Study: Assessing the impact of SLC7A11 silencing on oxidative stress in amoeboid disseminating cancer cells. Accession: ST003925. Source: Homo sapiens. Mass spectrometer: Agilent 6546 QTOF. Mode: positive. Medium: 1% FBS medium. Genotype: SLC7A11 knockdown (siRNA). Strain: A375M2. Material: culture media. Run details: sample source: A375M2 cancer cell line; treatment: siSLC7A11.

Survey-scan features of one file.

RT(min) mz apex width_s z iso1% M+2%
10.07 875.310 1.3e4 4 - - -
10.07 409.178 1.1e4 13 - - -
10.07 453.154 8.1e3 5 - - -
10.07 703.277 7.7e3 7 - - -
10.07 1147.434 7.3e3 6 - - -
10.07 591.893 6.3e3 8 - - -
10.09 202.923 1.1e4 70 - - -
10.09 731.281 9.1e3 7 - - -
10.09 144.092 8.8e3 7 - - -
10.09 752.271 8.4e3 5 - - -
10.09 215.137 8.0e3 8 - - -
10.09 901.330 6.6e3 6 2 95 -
10.09 1003.381 6.1e3 8 1 64 -
10.09 855.328 6.0e3 5 - - -
10.11 220.933 4.1e4 9 - - -
10.11 749.177 3.7e4 6 1 31 10
10.11 317.084 3.4e4 6 - - -
10.11 155.088 3.1e4 9 1 12 12
10.11 183.111 3.0e4 7 - - -
10.11 224.027 3.0e4 7 - - -
10.11 879.351 2.9e4 7 2 89 -
10.11 502.149 2.7e4 5 1 23 -
10.11 1129.459 2.6e4 5 1 54 22
10.11 176.064 2.5e4 6 - - -
10.11 455.079 2.2e4 6 1 32 39
10.11 138.090 2.2e4 7 - - -
10.11 868.360 2.0e4 8 2 94 -
10.11 141.065 2.0e4 7 - - -
10.11 771.159 2.0e4 6 1 36 -
10.11 813.378 1.9e4 5 1 72 40
10.11 325.122 1.9e4 7 - - -
10.11 647.018 1.8e4 7 - - -
10.11 515.020 1.5e4 18 - - -
10.11 890.341 1.5e4 6 2 89 -
10.11 1113.482 1.4e4 5 1 68 47
10.11 499.054 1.4e4 6 - - -
10.11 668.999 1.4e4 7 - - -
10.11 887.332 1.4e4 7 2 84 -
10.11 239.137 1.3e4 7 - - -
10.11 793.142 1.3e4 6 - - -
10.11 281.078 1.2e4 7 - - -
10.11 1049.280 1.2e4 5 1 44 -
10.11 758.284 1.2e4 4 - - -
10.11 780.271 1.1e4 4 - - -
10.11 474.150 1.1e4 7 1 34 -
10.11 521.036 1.0e4 6 - - -
10.11 867.309 1.0e4 5 - - -
10.11 845.320 1.0e4 5 1 39 -
10.11 595.206 1.0e4 4 - - -
10.11 1071.264 1.0e4 5 - - -
10.11 730.292 1.0e4 4 - - -
10.11 477.065 9.8e3 7 - - -
10.11 1021.283 9.7e3 5 - - -
10.11 193.132 9.5e3 7 - - -
10.11 690.981 8.8e3 17 - - -
10.11 211.440 8.7e3 5 - - -
10.11 898.320 8.3e3 6 2 91 -
10.11 110.095 8.0e3 7 - - -
10.11 799.157 7.7e3 5 - - -
10.11 124.074 7.4e3 6 - - -
10.11 755.189 7.3e3 8 - - -
10.11 1043.263 7.2e3 5 - - -
10.11 1135.474 7.2e3 5 1 103 -
10.11 777.167 7.1e3 4 - - -
10.11 1052.373 7.1e3 4 - - -
10.11 211.512 7.1e3 7 - - -
10.11 589.188 7.0e3 5 - - -
10.11 649.200 6.9e3 4 - - -
10.11 496.132 6.9e3 6 - - -
10.11 290.193 6.6e3 6 - - -
10.11 712.963 6.6e3 7 - - -
10.11 711.219 6.5e3 5 - - -
10.11 996.432 6.4e3 4 2 114 -
10.11 494.040 5.8e3 17 - - -
10.11 947.123 5.6e3 5 - - -
10.12 126.061 3.5e4 11 - - -
10.12 211.457 8.4e3 7 - - -
10.12 211.495 6.4e3 15 - - -
10.12 211.624 5.8e3 6 - - -
10.14 190.179 1.4e4 5 - - -
10.14 142.158 8.6e3 4 - - -
10.14 444.081 6.5e3 8 - - -
10.16 814.830 1.9e4 6 2 73 -
10.16 599.104 1.4e4 10 - - -
10.16 803.840 1.2e4 5 2 75 -
10.16 490.170 1.2e4 5 - - -
10.16 825.821 8.1e3 6 2 64 -
10.16 826.319 6.9e3 6 - - -
10.17 598.109 2.0e4 10 - - -
10.17 533.213 1.9e4 8 1 27 -
10.17 274.104 1.7e4 5 - - -
10.17 447.138 1.3e4 7 - - -
10.17 151.982 1.1e4 7 - - -
10.17 619.087 9.3e3 10 - - -
10.17 220.041 8.7e3 8 - - -
10.17 761.185 7.9e3 6 - - -
10.17 177.031 7.6e3 7 - - -
10.17 822.812 7.4e3 7 2 106 -
10.17 189.067 7.3e3 6 - - -
10.17 505.137 6.3e3 5 - - -
10.17 428.259 5.8e3 4 - - -
10.19 175.033 4.1e4 5 - - -
10.19 241.029 4.0e4 6 - - -
10.19 158.959 3.8e4 6 - - -
10.19 114.036 3.1e4 7 - - -
10.19 180.061 2.5e4 6 - - -
10.19 217.062 1.9e4 7 - - -
10.19 120.010 1.5e4 7 - - -
10.19 203.082 1.4e4 6 - - -
10.19 366.959 1.3e4 5 - - -
10.19 122.026 1.2e4 7 - - -
10.19 194.077 1.2e4 5 - - -
10.19 298.050 8.7e3 6 - - -
10.19 608.380 8.1e3 4 - - -
10.19 388.941 7.5e3 4 - - -
10.19 295.072 7.0e3 7 - - -
10.19 811.014 6.5e3 9 - - -
10.21 416.091 2.9e4 9 1 25 -
10.21 613.073 1.2e4 9 - - -
10.21 162.090 1.1e4 6 - - -
10.21 583.289 7.2e3 6 - - -
10.21 196.915 7.1e3 8 - - -
10.22 578.125 1.5e4 10 1 30 -
10.22 789.034 1.2e4 10 1 40 28
10.22 629.308 6.7e3 5 - - -
10.22 144.064 6.3e3 16 - - -
10.24 457.070 1.1e4 8 - - -
10.24 215.137 9.9e3 7 - - -
10.24 869.209 8.9e3 5 - - -
10.24 372.149 8.4e3 6 - - -
10.24 100.074 6.4e3 9 - - -
10.24 141.137 6.0e3 15 - - -
10.26 573.215 3.9e4 6 - - -
10.26 749.175 2.7e4 6 1 37 -
10.26 1129.458 2.4e4 5 1 63 18
10.26 317.084 2.3e4 5 - - -
10.26 341.099 2.2e4 7 1 18 -
10.26 141.064 2.0e4 6 - - -
10.26 114.054 2.0e4 6 - - -
10.26 455.079 1.9e4 7 - - -
10.26 1113.481 1.8e4 5 1 63 36
10.26 170.108 1.6e4 6 - - -
10.26 176.066 1.4e4 8 - - -
10.26 771.159 1.4e4 6 - - -
10.26 100.038 1.3e4 6 - - -
10.26 1135.477 1.2e4 5 1 53 -
10.26 813.378 1.1e4 5 1 62 -
10.26 211.401 1.1e4 6 - - -
10.26 765.142 1.1e4 6 - - -
10.26 296.097 1.1e4 8 - - -
10.26 211.420 1.0e4 6 - - -
10.26 793.141 9.9e3 6 - - -
10.26 249.089 9.7e3 6 - - -
10.26 941.104 8.3e3 6 - - -
10.26 521.037 8.1e3 7 - - -
10.26 1021.281 8.1e3 5 1 51 -
10.26 1071.262 7.9e3 5 - - -
10.26 845.320 7.8e3 4 - - -
10.26 477.059 7.6e3 9 - - -
10.26 477.075 7.6e3 9 - - -
10.26 1049.280 7.5e3 4 - - -
10.26 102.054 6.8e3 7 - - -
10.26 595.206 6.8e3 5 - - -
10.26 137.070 6.6e3 6 - - -
10.26 711.218 6.6e3 5 - - -
10.26 567.207 6.4e3 4 - - -
10.26 211.621 6.4e3 8 - - -
10.26 374.913 6.0e3 25 - - -
10.26 210.108 6.0e3 8 - - -
10.26 649.203 5.8e3 5 - - -
10.26 211.602 5.8e3 15 - - -
10.26 799.156 5.7e3 5 - - -
10.26 184.095 5.6e3 6 - - -
10.26 253.047 5.6e3 7 - - -
10.27 493.037 3.4e4 9 - - -
10.27 647.018 2.4e4 7 1 18 -
10.27 325.121 2.2e4 8 1 34 22
10.27 110.974 1.7e4 8 - - -
10.27 509.003 1.4e4 9 - - -
10.27 201.067 1.0e4 10 - - -
10.27 336.119 7.8e3 16 - - -
10.27 867.309 7.6e3 5 - - -
10.27 1407.583 7.5e3 4 - - -
10.27 425.051 7.0e3 7 - - -
10.27 785.208 7.0e3 5 - - -
10.27 509.213 6.7e3 6 - - -
10.27 363.080 6.4e3 8 - - -
10.27 211.474 5.7e3 9 - - -
10.29 390.100 1.3e4 6 - - -
10.29 684.964 7.8e3 9 - - -
10.29 363.082 6.0e3 7 - - -
10.31 223.092 1.2e4 6 - - -
10.32 503.189 1.6e4 5 1 39 -
10.32 198.939 1.5e4 26 - - -
10.32 267.118 9.9e3 6 - - -
10.32 713.415 9.6e3 5 1 42 -
10.32 322.172 8.7e3 4 - - -
10.32 673.335 8.0e3 6 - - -
10.32 203.079 8.0e3 9 - - -
10.32 246.932 6.1e3 25 - - -
